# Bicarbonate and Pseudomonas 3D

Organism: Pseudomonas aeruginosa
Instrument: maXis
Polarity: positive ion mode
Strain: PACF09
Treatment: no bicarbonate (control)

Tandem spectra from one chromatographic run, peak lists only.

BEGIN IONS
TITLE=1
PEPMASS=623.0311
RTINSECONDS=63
623.0308 100
540.0026 76
477.9786 38
393.9890 23
478.9836 23
476.0056 21
558.0067 20
541.0132 19
291.9982 17
112.0471 16
296.7009 16
331.9539 16
415.9755 16
248.9776 15
407.7896 15
188.0044 14
292.9194 13
281.0001 13
349.1666 13
497.5077 13
349.9767 13
313.2049 12
END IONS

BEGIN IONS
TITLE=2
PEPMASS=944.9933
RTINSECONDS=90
944.9936 100
703.6733 23
922.0495 22
478.7866 20
501.1365 20
598.4223 19
437.3604 19
681.6912 19
712.8885 18
321.2127 17
452.0013 17
392.9429 17
667.8739 17
715.9169 17
940.1057 16
677.9338 16
653.9999 15
566.8639 15
700.2712 15
705.9952 15
852.8231 15
658.7869 15
END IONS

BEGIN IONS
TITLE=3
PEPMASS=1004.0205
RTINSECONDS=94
943.9957 100
944.9962 28
699.0671 14
773.8565 13
379.2924 12
985.0358 12
945.9745 12
831.6754 12
604.7457 11
650.6391 11
857.7004 11
692.9212 11
329.1738 10
719.6021 10
851.0884 10
830.7585 10
178.0606 10
811.7897 10
680.7522 9
789.8412 9
944.1387 9
464.8754 9
END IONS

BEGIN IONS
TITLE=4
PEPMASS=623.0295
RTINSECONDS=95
623.0308 100
540.0042 60
558.0185 26
477.9931 22
478.9868 22
440.8510 22
475.9834 21
145.9991 21
269.9257 19
348.9178 18
331.9458 17
288.3245 17
352.9468 17
413.9805 17
415.9930 17
455.9930 16
551.6948 16
180.0475 16
352.2078 16
414.9861 16
228.9779 15
374.0344 15
END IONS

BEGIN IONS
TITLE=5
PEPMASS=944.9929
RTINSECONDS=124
788.6299 100
725.3086 70
944.9958 70
183.9790 67
523.9283 67
327.2078 66
914.9596 62
877.6019 61
937.4996 57
702.9515 56
902.0066 56
376.1249 53
666.8679 52
672.7737 51
792.7101 49
833.0121 49
922.0079 48
714.8434 47
565.0248 46
705.1351 42
738.7535 42
770.7966 42
END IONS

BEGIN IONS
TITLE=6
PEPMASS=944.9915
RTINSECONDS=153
623.7458 100
741.5214 95
477.2652 91
908.2428 91
725.4522 86
731.0793 84
587.0543 79
614.8026 79
727.5524 79
317.8370 77
591.3920 75
943.1977 72
744.7726 67
512.8400 65
754.7601 65
756.6398 65
528.9216 63
945.0045 63
512.8760 61
686.8593 61
887.0479 60
704.7648 58
END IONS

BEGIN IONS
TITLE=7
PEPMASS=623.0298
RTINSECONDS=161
623.0294 100
540.0052 40
558.0081 18
351.9654 17
310.9155 17
123.9959 16
481.1296 16
313.2542 15
523.9419 15
571.1884 15
498.3018 15
331.9470 14
495.9883 13
532.9435 13
311.9539 13
332.9635 13
254.7981 13
532.3288 13
487.9334 13
136.0742 12
248.9714 12
490.0564 12
END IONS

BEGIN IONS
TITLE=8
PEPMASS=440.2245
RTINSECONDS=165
233.0670 100
136.0602 21
351.2050 15
359.1165 14
369.1603 14
429.1477 13
172.1452 13
177.9996 13
303.3735 13
226.1173 12
312.6669 12
266.1766 12
283.1367 12
329.9243 12
389.7029 12
143.1121 11
173.0585 11
332.9677 11
201.1227 11
379.8772 11
416.5059 11
181.1133 11
END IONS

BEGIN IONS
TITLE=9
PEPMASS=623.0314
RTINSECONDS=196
623.0315 100
540.0106 62
224.1071 55
155.0805 47
377.9501 41
477.9933 40
541.0082 34
396.0459 33
215.0998 31
413.9745 31
213.0204 30
420.2340 30
478.9868 30
393.9679 29
222.1276 28
244.0931 28
290.9364 28
410.0564 28
415.9724 28
489.4973 28
578.2979 28
353.9438 27
END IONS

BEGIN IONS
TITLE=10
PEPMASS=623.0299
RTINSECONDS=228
540.0001 100
623.0253 91
558.0223 61
476.0172 39
353.9583 36
152.0750 33
399.2167 30
416.9600 30
209.1390 28
351.1637 28
393.9677 28
309.2106 27
439.1660 26
477.9819 26
205.0969 26
288.9388 26
435.9707 26
136.0786 25
328.1748 25
187.0988 25
295.1892 25
375.2343 25
END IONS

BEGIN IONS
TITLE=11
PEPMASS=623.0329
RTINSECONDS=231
623.0355 100
540.0054 89
393.9753 85
477.9848 69
475.9951 57
558.0181 52
91.0015 49
319.9563 46
374.9690 42
229.9232 37
360.9645 37
455.9842 37
344.8380 36
331.9565 36
333.9556 36
316.9342 34
323.2322 33
143.1239 32
164.0815 32
413.9745 32
161.0075 31
234.9172 31
END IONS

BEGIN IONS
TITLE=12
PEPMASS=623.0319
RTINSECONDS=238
623.0401 100
540.0110 83
475.9868 56
393.9677 49
456.0046 43
158.0925 35
103.0046 32
443.2581 32
457.9913 31
127.9851 31
363.9845 29
404.8446 29
110.0676 29
491.0116 29
392.0293 29
520.0089 29
329.9519 28
298.3501 27
333.2144 27
541.0178 26
204.9759 26
213.1627 26
END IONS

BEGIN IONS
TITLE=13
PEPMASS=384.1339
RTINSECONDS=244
223.0875 100
366.1240 29
211.0861 23
224.0890 21
246.9929 16
147.0986 16
128.0659 15
323.1105 15
212.0918 13
384.1381 13
174.0595 13
182.0828 13
259.0897 12
225.1557 12
313.2046 12
225.0841 12
298.9957 12
116.9709 12
243.0104 11
208.9637 11
269.1716 11
213.0204 10
END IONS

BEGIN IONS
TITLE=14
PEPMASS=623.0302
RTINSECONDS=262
540.0068 100
623.0325 85
475.9925 34
477.9922 31
558.0069 31
541.0250 29
313.9608 27
459.0223 25
205.0714 23
288.0105 22
164.9330 21
212.9218 21
491.4256 21
415.9745 19
329.9567 19
331.9546 19
543.5960 19
575.0187 19
311.9712 18
371.9841 18
431.9481 18
309.9467 17
END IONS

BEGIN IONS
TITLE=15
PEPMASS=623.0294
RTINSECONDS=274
477.9899 100
540.0035 95
558.0189 75
331.9612 61
270.0042 51
242.9054 48
278.0094 48
415.9749 46
478.9957 46
303.1591 44
329.9678 44
404.8008 44
233.0717 43
434.9695 43
326.9921 41
227.9804 40
292.9127 40
368.9467 40
127.9897 39
413.0328 39
413.9798 39
412.9964 38
END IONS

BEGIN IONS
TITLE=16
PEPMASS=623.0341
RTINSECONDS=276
623.0311 100
540.0027 47
373.9600 35
81.0446 32
116.0678 27
310.9926 27
558.0143 26
309.9419 26
131.9576 25
181.8953 24
311.9574 22
469.1454 22
498.1554 22
513.6600 22
347.9161 22
430.0666 22
457.9840 22
477.9816 22
331.9539 21
526.1327 21
352.9319 20
620.1971 20
END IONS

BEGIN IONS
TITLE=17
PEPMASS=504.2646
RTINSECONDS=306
504.2656 100
333.1311 16
154.1116 15
279.1772 14
295.2033 13
117.0722 13
486.2618 13
489.8761 12
136.0834 12
231.0792 12
388.8716 10
413.1095 10
421.0008 10
460.2739 10
357.2357 10
361.0289 10
450.2283 10
487.2838 10
293.1339 9
273.2507 9
304.2571 9
403.1987 9
END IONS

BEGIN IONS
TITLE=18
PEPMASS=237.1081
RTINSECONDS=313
194.0831 100
180.0677 55
193.0757 38
179.0586 34
195.0856 23
168.0759 20
153.0632 19
179.0833 18
221.1001 15
191.0584 15
123.0857 15
210.1005 14
222.0765 14
84.9614 13
113.9552 13
77.0368 13
174.0203 13
180.0316 13
196.0838 13
181.0718 12
192.0709 12
197.0727 12
END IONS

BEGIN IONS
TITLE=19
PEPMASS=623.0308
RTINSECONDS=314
623.0334 100
558.0198 77
415.9606 71
540.0037 65
531.1369 60
416.9705 58
484.2607 57
333.9151 51
413.9756 49
433.9998 48
251.9883 47
617.1661 47
262.0740 46
395.9630 46
465.0125 46
506.7993 43
86.0920 42
446.9402 42
313.1591 41
352.9543 41
509.1602 41
289.9401 41
END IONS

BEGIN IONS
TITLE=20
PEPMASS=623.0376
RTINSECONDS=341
623.0351 100
410.4639 46
540.0129 42
243.1318 38
249.9984 38
307.0410 36
415.0231 36
238.8458 35
444.7164 35
454.2403 35
373.2741 35
470.8179 34
540.0598 34
264.2574 33
339.2032 33
248.9811 32
276.1567 32
390.0567 31
392.1323 31
377.0973 30
292.9164 30
367.9322 30
END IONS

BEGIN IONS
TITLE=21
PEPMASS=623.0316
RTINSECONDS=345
623.0267 100
475.9973 59
541.0076 53
540.0030 43
446.0834 39
304.9857 37
315.9655 36
336.1819 36
450.0427 34
525.0572 33
601.2997 33
95.0504 33
443.1495 32
558.0169 31
384.9539 31
422.8912 31
248.9777 30
492.3693 30
287.9196 29
290.9191 29
437.7847 29
310.9962 28
END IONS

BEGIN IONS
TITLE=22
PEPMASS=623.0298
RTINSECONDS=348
540.0054 100
623.0312 93
541.0162 54
109.1042 47
488.5746 43
558.0533 43
188.9131 43
434.9735 41
393.9702 41
404.2490 41
230.9341 40
381.0909 40
146.0039 38
247.0025 38
477.9927 38
344.1408 38
275.0278 37
330.2783 37
575.1811 37
565.0624 36
221.0853 36
562.0094 36
END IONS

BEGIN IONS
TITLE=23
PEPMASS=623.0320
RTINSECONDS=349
623.0269 100
540.0107 98
466.8275 63
213.0003 63
380.0322 63
475.9898 58
283.0865 54
357.2093 52
415.9847 52
437.1194 52
287.9466 50
119.0787 49
149.0459 49
168.9756 49
299.3019 49
340.2285 49
454.2990 48
132.9871 48
476.9834 48
353.9333 45
373.4195 44
341.2339 43
END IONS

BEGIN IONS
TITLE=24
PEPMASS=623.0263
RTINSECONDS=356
623.0282 100
540.0070 54
477.9913 36
291.9459 32
335.3589 32
127.0559 31
315.0688 30
334.6676 30
475.9815 29
204.9834 26
261.0615 26
358.1079 26
533.2191 26
333.2219 25
369.1721 25
541.8230 25
373.9576 25
467.8333 25
571.1649 25
399.2411 24
341.2267 22
619.9152 22
END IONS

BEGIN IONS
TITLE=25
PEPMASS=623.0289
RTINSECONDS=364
623.0322 100
540.0043 85
477.9931 64
455.9744 39
150.9693 37
398.9672 33
335.1187 32
396.1413 32
540.9998 31
413.9799 31
534.9785 31
443.7902 30
301.8247 29
185.9470 28
284.1278 28
308.1619 28
351.9544 28
361.2822 28
420.9724 27
319.1003 27
475.9771 27
233.9831 27
END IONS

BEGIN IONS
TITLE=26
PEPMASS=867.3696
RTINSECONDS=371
453.1672 100
454.1698 25
455.1661 14
437.1956 6
456.1724 4
246.0942 3
628.8951 3
452.4579 2
303.1174 2
453.0585 2
768.3755 2
379.1802 2
624.0244 2
650.1424 2
456.7299 2
436.1973 2
453.2336 2
451.4015 2
577.4573 2
403.0389 2
565.0860 2
585.1107 2
END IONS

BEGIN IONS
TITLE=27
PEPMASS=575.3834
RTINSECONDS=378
288.1949 100
289.1943 33
347.8939 21
277.2675 15
261.2349 13
317.1503 13
265.9271 13
312.9694 12
313.1347 12
291.2787 11
313.9548 11
339.0674 11
204.8724 11
329.1523 11
456.3181 10
255.0870 10
467.1284 10
286.1786 10
289.1420 10
342.2445 10
455.0621 10
301.1723 9
END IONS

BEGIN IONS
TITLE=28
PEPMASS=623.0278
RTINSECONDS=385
477.9921 100
540.0232 71
437.1909 67
623.0240 65
337.2071 58
254.7824 53
537.1509 53
416.9811 51
377.0393 50
509.2998 50
208.0657 48
455.9915 47
323.1719 45
490.1976 44
289.1185 43
336.1166 41
621.1137 41
289.1793 39
481.1605 39
489.7884 39
207.0863 39
338.8919 39
END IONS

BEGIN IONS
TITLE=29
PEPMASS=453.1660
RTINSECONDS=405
313.2704 100
282.2805 16
87.1001 16
313.1915 16
120.0786 14
309.1724 13
239.2380 12
95.0891 12
151.0326 12
279.7154 12
239.1382 12
144.0243 12
402.0937 11
249.2537 11
279.0675 11
332.1377 11
331.2724 11
293.0793 10
315.0282 10
374.1304 10
175.1102 10
225.9918 10
END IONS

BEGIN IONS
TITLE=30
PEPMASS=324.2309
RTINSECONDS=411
159.0698 100
172.0751 72
324.2346 51
310.3114 44
173.0835 26
198.0880 19
174.0875 17
184.0768 17
101.0311 16
199.1050 16
270.1905 14
91.0566 13
123.0769 13
100.0167 13
95.0834 12
180.0797 12
160.0741 12
168.0792 12
186.0926 12
135.0767 12
172.9548 12
214.1323 12
END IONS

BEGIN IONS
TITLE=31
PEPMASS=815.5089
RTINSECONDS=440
815.5176 100
184.0756 73
439.8339 19
498.3779 18
274.0969 17
81.0322 16
199.0536 16
349.2229 16
716.0990 15
305.0243 15
207.9953 15
168.0341 15
505.2867 14
560.5033 14
587.3158 14
413.4818 14
120.9713 13
308.0974 13
449.4195 13
589.1526 13
530.3547 13
646.8936 13
END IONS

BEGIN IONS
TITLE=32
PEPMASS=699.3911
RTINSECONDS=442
699.3926 100
184.0713 32
315.1061 23
503.2395 21
554.3322 19
211.1332 18
407.2789 16
553.3210 14
258.0671 13
391.2427 12
173.1508 12
596.3868 11
80.9480 11
146.0471 11
249.1847 11
333.1240 11
437.2483 11
339.2027 10
357.1304 10
570.8986 10
587.2137 10
494.9838 10
END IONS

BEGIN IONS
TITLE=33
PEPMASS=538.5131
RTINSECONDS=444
264.2680 100
282.2773 45
301.1394 37
265.2722 35
252.2671 22
258.2780 18
260.1437 16
387.2310 16
309.1976 16
490.5231 15
216.1304 14
307.2300 14
111.1128 14
461.2625 14
163.0292 13
525.9323 13
261.1803 12
93.0744 12
345.2777 12
362.9578 12
170.1794 12
211.9573 12
END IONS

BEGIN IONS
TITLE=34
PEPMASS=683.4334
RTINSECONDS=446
683.4359 100
432.9781 14
535.3146 14
408.2479 14
464.0150 14
161.9878 13
301.1452 13
375.1698 13
255.2428 12
541.2961 12
389.1033 12
567.2529 12
207.0034 12
361.1917 12
269.2211 12
371.1074 12
672.8619 11
267.1573 11
295.1387 11
184.0735 11
164.9230 11
601.3687 11
END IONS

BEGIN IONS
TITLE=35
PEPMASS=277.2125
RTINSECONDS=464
149.0229 100
121.0292 21
179.0195 13
175.0639 10
141.9991 10
170.9529 9
162.9936 9
96.8867 9
171.9993 8
147.0458 8
202.0887 8
51.9625 8
133.0995 7
109.0668 7
204.1248 7
146.0644 7
257.2121 7
122.0690 7
136.0858 7
149.0972 6
173.0515 6
191.0750 6
END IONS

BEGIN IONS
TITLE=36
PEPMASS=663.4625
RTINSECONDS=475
663.4640 100
350.2624 30
321.2444 18
351.2705 14
365.2242 14
336.2333 13
479.1919 13
283.2775 12
227.0691 12
349.2256 12
651.3601 12
390.2176 12
327.0750 11
363.2489 11
363.2793 11
384.2292 11
163.1308 10
661.2339 10
291.2348 10
393.2824 10
419.7948 10
437.0659 10
END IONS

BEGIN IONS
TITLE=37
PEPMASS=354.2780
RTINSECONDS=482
354.2780 100
172.0786 24
159.0669 13
184.0735 12
124.0868 12
160.0734 11
186.0927 10
78.0082 10
166.0660 10
200.8635 10
140.8786 9
173.0851 8
231.1367 7
265.2680 7
135.1160 7
101.0411 7
346.8715 7
187.0899 7
196.1113 7
243.1751 7
229.1706 7
297.2972 6
END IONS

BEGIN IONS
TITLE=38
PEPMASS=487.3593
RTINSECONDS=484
487.3619 100
95.0815 19
125.1385 16
219.0920 14
149.0314 13
485.1889 12
107.0523 11
124.0823 11
202.0909 11
273.0701 11
141.0249 11
198.0843 11
192.0269 11
375.2697 11
281.6905 11
329.2751 11
233.0476 10
265.1466 10
276.9764 10
238.0691 9
290.8990 9
346.1463 9
END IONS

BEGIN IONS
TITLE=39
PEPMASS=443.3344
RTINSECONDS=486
443.3324 100
187.1144 15
259.2149 15
387.1021 15
185.1321 14
321.1631 14
186.0841 14
163.0171 14
179.9890 13
389.2247 13
399.2730 13
336.9297 12
384.3148 11
153.1286 11
196.9305 11
259.0549 11
245.1083 11
325.2083 11
331.1281 11
156.0101 10
199.0226 10
441.2841 10
END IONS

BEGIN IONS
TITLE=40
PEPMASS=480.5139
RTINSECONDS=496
480.5131 100
257.2676 17
254.2845 16
478.4696 11
256.2646 11
170.9998 11
212.2323 11
380.2418 10
186.0799 10
175.1498 9
299.0728 9
131.0754 9
184.0707 9
258.2812 9
343.2180 9
395.2636 9
169.0475 9
228.2291 9
475.2402 8
228.9660 8
86.0957 8
223.0612 8
END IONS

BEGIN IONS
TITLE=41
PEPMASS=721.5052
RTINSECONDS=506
184.0737 100
721.5071 75
577.5188 27
578.5253 21
305.2427 21
666.4756 16
188.9952 16
285.6846 16
597.4507 15
132.0764 14
97.0648 14
124.1200 14
227.1349 14
201.1679 14
368.2294 14
548.2224 14
612.2777 14
454.3459 14
165.0787 13
149.0266 13
150.1351 13
305.2046 13
END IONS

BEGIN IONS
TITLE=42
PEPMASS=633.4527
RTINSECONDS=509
633.4508 100
351.2488 46
305.2495 24
350.2707 19
631.2402 18
309.1970 16
408.1792 16
484.0947 16
215.1437 15
217.0442 15
119.0852 15
225.1351 15
536.3262 14
631.4413 14
327.2257 14
337.0755 13
448.2692 13
264.2712 13
355.2173 13
376.3677 13
391.1916 12
567.8442 12
END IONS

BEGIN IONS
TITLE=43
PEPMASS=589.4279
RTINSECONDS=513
589.4254 100
305.2670 24
301.1340 23
307.2567 18
304.2537 14
337.1704 13
164.9306 13
352.2340 13
300.2623 13
308.0237 12
163.0977 11
319.2245 11
278.2249 10
342.0864 10
457.2102 10
277.2509 10
310.3095 10
171.1375 9
286.3097 9
183.1172 9
309.1341 9
319.1926 9
END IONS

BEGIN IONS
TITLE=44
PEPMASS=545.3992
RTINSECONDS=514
545.4007 100
356.1922 16
357.1833 12
361.2558 12
125.0607 11
331.0448 11
269.1786 9
486.2578 9
264.2604 9
501.2839 9
230.8709 9
142.9482 8
173.0986 8
237.1390 8
301.1379 8
340.2068 8
514.3318 8
161.1324 8
375.0348 8
275.1995 8
305.2443 8
265.1357 8
END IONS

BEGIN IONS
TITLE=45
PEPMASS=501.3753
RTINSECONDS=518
501.3768 100
235.1705 14
371.1838 8
230.0984 7
197.9892 6
271.2076 6
388.2958 6
184.0692 5
343.1830 5
428.1440 5
126.0140 5
269.9978 5
131.0823 5
401.1699 5
248.2382 5
462.2370 5
165.0685 5
286.1081 5
327.0282 5
354.3452 5
141.0887 4
226.9373 4
END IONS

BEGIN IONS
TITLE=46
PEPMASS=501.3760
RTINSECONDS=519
501.3774 100
107.0852 13
203.1078 13
426.2132 13
225.1562 13
202.1588 13
135.1183 13
202.0345 13
394.3790 13
465.0174 12
114.0678 12
161.0178 12
251.1059 12
177.1628 12
499.7188 12
209.9855 11
277.2213 11
301.1553 11
390.0802 11
171.0805 10
203.0302 10
264.2623 10
END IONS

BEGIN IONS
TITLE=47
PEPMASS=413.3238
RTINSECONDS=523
413.3219 100
124.9296 10
95.0837 10
123.0791 10
124.0912 10
266.2937 10
302.8893 10
166.0635 10
183.0984 10
213.1571 10
209.1308 10
248.0003 10
176.1483 9
258.1982 9
152.9983 9
263.0985 9
270.0403 9
230.9857 9
324.7174 8
375.2842 8
236.0889 8
410.4738 8
END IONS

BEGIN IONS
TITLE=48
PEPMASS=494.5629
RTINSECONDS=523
494.5633 100
215.0244 13
333.2765 12
439.2960 12
441.7910 12
81.0679 12
261.1837 11
105.0727 10
184.0761 10
91.8836 10
191.1053 10
95.1241 10
96.0901 10
254.3099 10
329.1597 10
274.9292 10
142.0821 9
262.0936 9
289.2909 9
477.2964 9
111.1171 9
177.1310 9
END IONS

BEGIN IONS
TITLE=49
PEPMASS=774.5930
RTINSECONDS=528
184.0725 100
185.0766 20
603.5319 11
591.5669 11
89.0586 10
131.0699 10
221.0618 10
235.2100 10
134.0828 9
632.6796 9
135.0051 9
463.3683 9
204.0965 9
133.0883 9
288.1998 9
421.2316 9
547.3503 9
199.1684 8
494.5862 8
774.5899 8
177.1121 8
180.1810 8
END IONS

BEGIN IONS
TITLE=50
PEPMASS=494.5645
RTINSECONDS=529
494.5636 100
208.0141 12
336.2222 12
242.2924 11
435.3594 10
122.0624 10
243.2556 10
336.1019 10
447.3650 9
258.2731 9
268.2694 9
242.2584 9
454.8121 9
137.0079 9
255.2903 9
168.0082 8
182.9855 8
230.9313 8
233.0233 8
285.1707 8
158.1576 8
393.1521 8
END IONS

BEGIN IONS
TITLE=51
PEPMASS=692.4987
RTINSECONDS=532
692.4986 100
184.0745 34
689.5615 11
579.4513 10
333.2365 10
552.3458 9
171.1428 9
121.1068 8
681.7905 8
257.0624 8
295.1078 8
399.3167 8
454.6723 8
526.9996 8
629.5338 8
261.0648 8
461.2614 7
421.2306 7
552.3958 7
560.8653 7
349.2433 7
422.2255 7
END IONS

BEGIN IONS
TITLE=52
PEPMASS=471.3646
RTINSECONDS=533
471.3629 100
93.0687 9
148.1107 9
315.2312 9
149.1358 9
334.1625 8
358.2058 8
368.3858 8
387.2155 8
415.2780 8
244.1152 7
121.1046 7
135.0005 7
319.3064 7
384.9385 7
425.3353 7
468.5076 7
141.0060 7
219.0979 6
165.0838 6
201.1595 6
467.8635 6
END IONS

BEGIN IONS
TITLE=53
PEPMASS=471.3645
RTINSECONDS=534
471.3665 100
109.1022 14
260.7084 9
456.0509 9
123.0791 8
174.1175 8
185.8929 8
169.0998 8
416.8472 8
418.2444 8
468.5087 8
468.3409 7
469.5303 7
238.0200 7
295.2649 7
112.1104 7
220.8521 7
229.1315 7
451.3174 7
192.1840 7
415.7846 7
197.1275 7
END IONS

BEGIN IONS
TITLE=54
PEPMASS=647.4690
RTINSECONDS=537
647.4722 100
384.2094 16
154.1240 15
363.2545 14
375.2805 13
95.0834 12
350.2708 12
337.1668 12
335.2897 12
645.4451 11
164.0562 11
252.2725 11
333.1312 11
335.2606 11
405.3450 11
560.0087 11
269.2274 11
323.1860 11
347.2825 11
321.2457 10
349.2715 10
496.0947 10
END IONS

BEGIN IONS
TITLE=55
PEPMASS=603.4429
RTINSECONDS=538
603.4434 100
321.2487 16
319.2583 10
235.1339 9
291.9849 8
396.9767 8
502.0764 8
242.1038 8
134.0184 8
146.9832 8
312.2982 8
229.1586 7
441.3264 7
180.9102 7
221.1416 7
479.3353 7
83.0540 7
513.7505 7
497.3264 7
285.1473 7
419.7906 7
460.2076 7
END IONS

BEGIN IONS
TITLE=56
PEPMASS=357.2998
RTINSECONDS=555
184.0712 100
264.2692 44
265.2697 15
95.0873 13
190.1338 13
86.0949 12
96.9396 12
191.0833 12
291.3060 12
219.2157 12
117.9600 11
136.1160 11
149.1383 11
161.0607 11
313.2826 11
109.0648 11
355.2773 11
332.3047 10
140.1176 10
272.1480 10
296.0032 10
319.2572 10
END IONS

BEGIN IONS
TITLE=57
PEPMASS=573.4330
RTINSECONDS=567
573.4299 100
531.3381 55
184.0751 28
301.2069 24
298.7419 22
263.2146 22
350.3044 20
253.1099 19
210.0776 18
348.3466 18
427.3835 18
382.0502 17
117.9600 17
231.9504 17
247.1620 17
349.2747 17
125.1341 16
198.1850 16
315.2241 16
450.4606 16
109.0980 16
246.0851 16
END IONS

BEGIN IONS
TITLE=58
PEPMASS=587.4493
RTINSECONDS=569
587.4472 100
86.0995 15
252.1548 15
124.0337 12
134.1082 12
325.2263 11
569.4564 11
135.1183 11
504.4042 11
543.4625 11
237.1102 11
347.2960 11
512.5889 10
294.1901 10
499.2612 10
301.2381 10
543.3467 10
543.4014 10
232.1957 9
521.4475 9
427.3918 9
288.1966 9
END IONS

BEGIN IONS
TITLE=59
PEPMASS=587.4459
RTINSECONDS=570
587.4490 100
99.9690 16
585.4341 16
275.1335 16
417.2977 15
107.0666 15
354.1692 15
265.1886 15
120.1004 14
251.1278 14
379.3004 14
53.9368 13
291.3093 13
170.9998 13
185.0726 13
305.1768 13
184.1678 13
233.1173 13
313.9830 13
358.2998 13
375.3043 13
421.3844 13
END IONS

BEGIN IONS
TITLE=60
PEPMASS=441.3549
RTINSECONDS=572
441.3563 100
438.5291 23
280.2978 20
192.0600 17
133.0972 17
121.1046 16
186.8861 16
339.1860 15
361.3087 15
404.3748 15
125.1252 14
143.0837 14
101.0691 14
361.7320 14
438.5166 14
254.2433 14
107.0831 14
165.1247 14
301.2069 14
335.3299 14
397.3372 13
98.0682 13
END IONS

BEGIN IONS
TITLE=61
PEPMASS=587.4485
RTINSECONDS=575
587.4476 100
585.4315 22
118.8966 19
284.1746 17
376.1479 17
125.0962 16
303.1936 15
539.2996 15
391.3135 15
263.0371 14
184.0005 14
205.1655 13
179.0355 13
311.2907 13
252.0893 13
322.2040 13
464.3014 13
477.4351 13
123.0438 12
198.1485 12
348.1571 12
221.0558 12
END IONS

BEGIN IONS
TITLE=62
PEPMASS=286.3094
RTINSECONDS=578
175.0620 100
186.0541 58
146.0599 40
188.0696 30
147.0667 29
202.0827 18
176.0697 17
124.0860 17
284.2914 14
133.0559 12
105.0696 12
174.0511 11
225.1202 11
106.0667 10
222.1299 10
90.0408 10
135.0859 10
200.0811 10
201.1284 10
119.0896 10
241.2755 10
129.0601 10
END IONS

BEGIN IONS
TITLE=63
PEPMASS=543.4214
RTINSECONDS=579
543.4205 100
270.2370 14
137.0638 11
184.0748 10
191.1107 10
501.4065 10
89.0626 10
541.3578 10
128.9133 10
271.2500 10
431.8162 10
521.2640 10
540.3895 10
461.4447 9
173.0123 9
211.2055 9
286.8885 9
323.1681 9
284.2818 9
292.1817 9
355.2847 9
192.1260 9
END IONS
